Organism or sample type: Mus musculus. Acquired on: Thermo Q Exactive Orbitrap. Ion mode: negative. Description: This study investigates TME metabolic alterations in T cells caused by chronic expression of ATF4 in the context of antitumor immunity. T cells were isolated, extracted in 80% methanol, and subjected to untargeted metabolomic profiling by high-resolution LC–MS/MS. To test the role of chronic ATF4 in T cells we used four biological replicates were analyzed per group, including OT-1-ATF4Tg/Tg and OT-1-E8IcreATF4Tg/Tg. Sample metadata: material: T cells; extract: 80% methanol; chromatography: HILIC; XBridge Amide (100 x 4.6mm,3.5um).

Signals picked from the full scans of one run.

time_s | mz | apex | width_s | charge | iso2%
622 | 131.0928 | 1.1e5 | 57 | - | -
622 | 219.9782 | 6.8e4 | 20 | - | -
622 | 174.0125 | 4.9e4 | 27 | - | -
622 | 187.1339 | 4.9e4 | 64 | - | -
622 | 163.0246 | 4.1e4 | 22 | - | -
622 | 100.0402 | 3.4e4 | 55 | - | -
622 | 189.0881 | 2.9e4 | 25 | - | -
622 | 130.1004 | 2.8e4 | 18 | - | -
623 | 244.0227 | 1.8e5 | 20 | - | -
623 | 146.0398 | 1.1e5 | 15 | - | -
623 | 256.2362 | 1.1e5 | 212 | - | -
623 | 128.0404 | 9.8e4 | 33 | - | -
623 | 146.0537 | 8.3e4 | 10 | - | -
623 | 184.0016 | 7.8e4 | 17 | - | -
623 | 75.0282 | 7.5e4 | 20 | - | -
623 | 293.0988 | 6.9e4 | 13 | - | -
623 | 143.0461 | 5.1e4 | 45 | - | -
623 | 475.1118 | 4.9e4 | 15 | - | -
623 | 145.9986 | 4.8e4 | 18 | - | -
623 | 281.9784 | 4.5e4 | 20 | - | -
623 | 651.1179 | 4.3e4 | 10 | - | -
623 | 353.0368 | 4.0e4 | 15 | - | -
623 | 91.0555 | 3.4e4 | 62 | - | -
623 | 129.0949 | 3.0e4 | 28 | - | -
623 | 123.9020 | 2.6e4 | 12 | - | -
625 | 129.0194 | 3.5e5 | 60 | - | -
625 | 228.0488 | 2.1e5 | 20 | - | -
625 | 102.0559 | 1.7e5 | 23 | - | -
625 | 168.0277 | 1.2e5 | 22 | - | -
625 | 315.0808 | 1.0e5 | 15 | - | -
625 | 331.0550 | 9.3e4 | 15 | - | -
625 | 266.0044 | 8.9e4 | 17 | - | -
625 | 129.0321 | 4.9e4 | 8 | - | -
625 | 191.0198 | 4.5e4 | 15 | - | -
625 | 147.0426 | 4.3e4 | 30 | - | -
625 | 135.0298 | 4.2e4 | 54 | - | -
625 | 128.0426 | 4.2e4 | 23 | - | -
625 | 241.9601 | 3.9e4 | 12 | - | -
625 | 380.0091 | 3.2e4 | 17 | - | -
625 | 136.9910 | 2.8e4 | 25 | - | -
627 | 88.9361 | 2.9e5 | 8 | - | -
627 | 129.9310 | 1.9e5 | 7 | - | -
627 | 204.0044 | 6.7e4 | 22 | - | -
627 | 164.0388 | 6.6e4 | 28 | - | -
627 | 134.0539 | 3.9e4 | 62 | - | -
627 | 201.0881 | 3.8e4 | 25 | - | -
627 | 160.9114 | 3.4e4 | 49 | - | -
627 | 92.9280 | 3.2e4 | 20 | - | -
628 | 200.1291 | 4.5e4 | 69 | - | -
628 | 130.9571 | 3.8e4 | 32 | - | -
628 | 129.2097 | 3.3e4 | 20 | - | -
628 | 163.0149 | 3.1e4 | 30 | - | -
630 | 130.2429 | 2.0e5 | 27 | - | -
630 | 134.8946 | 1.9e5 | 52 | - | -
630 | 382.5506 | 1.8e5 | 15 | 2 | -
630 | 61.9882 | 1.1e5 | 52 | - | -
630 | 89.0344 | 8.6e4 | 17 | - | -
630 | 136.8916 | 6.9e4 | 22 | - | -
630 | 173.1183 | 4.2e4 | 74 | - | -
630 | 92.0115 | 4.2e4 | 90 | - | -
630 | 207.0509 | 3.4e4 | 60 | - | -
630 | 203.1036 | 2.9e4 | 23 | - | -
632 | 98.9667 | 2.4e5 | 49 | - | -
632 | 146.1016 | 5.4e4 | 127 | - | -
632 | 179.0827 | 3.7e4 | 52 | - | -
632 | 115.9414 | 3.4e4 | 13 | - | -
632 | 188.0926 | 3.0e4 | 15 | - | -
632 | 112.0516 | 2.9e4 | 35 | - | -
632 | 156.1030 | 2.4e4 | 10 | - | -
633 | 175.0360 | 4.2e5 | 17 | - | -
633 | 131.0350 | 4.0e5 | 85 | - | -
633 | 149.0091 | 4.3e4 | 22 | - | -
633 | 124.0017 | 3.0e4 | 55 | - | -
633 | 161.0567 | 2.7e4 | 20 | - | -
635 | 283.2641 | 1.9e5 | 305 | - | -
635 | 78.0350 | 5.8e4 | 47 | - | -
635 | 292.0719 | 5.5e4 | 15 | - | -
635 | 96.0091 | 5.3e4 | 62 | - | -
635 | 119.1711 | 3.4e4 | 28 | - | -
635 | 103.0230 | 3.3e4 | 28 | - | -
635 | 187.0418 | 2.7e4 | 18 | - | -
635 | 158.9118 | 2.7e4 | 10 | - | -
635 | 138.0561 | 2.4e4 | 12 | - | -
635 | 168.0667 | 2.3e4 | 20 | - | -
637 | 558.0656 | 3.5e5 | 17 | 1 | -
637 | 241.2171 | 1.1e5 | 235 | - | -
637 | 242.0797 | 7.5e4 | 10 | - | -
637 | 118.9993 | 4.5e4 | 69 | - | -
637 | 241.1809 | 3.8e4 | 22 | - | -
637 | 205.0724 | 3.7e4 | 13 | - | -
637 | 108.9018 | 2.9e4 | 13 | - | -
637 | 140.0718 | 2.5e4 | 17 | - | -
638 | 129.0325 | 5.3e4 | 15 | - | -
638 | 89.0089 | 2.5e4 | 18 | - | -
640 | 214.0334 | 6.9e4 | 17 | - | -
640 | 230.0070 | 3.7e4 | 22 | - | -
642 | 186.0384 | 8.4e4 | 18 | - | -
642 | 202.0122 | 6.2e4 | 18 | - | -
642 | 129.0597 | 5.1e4 | 65 | - | -
642 | 104.0433 | 4.4e4 | 94 | - | -
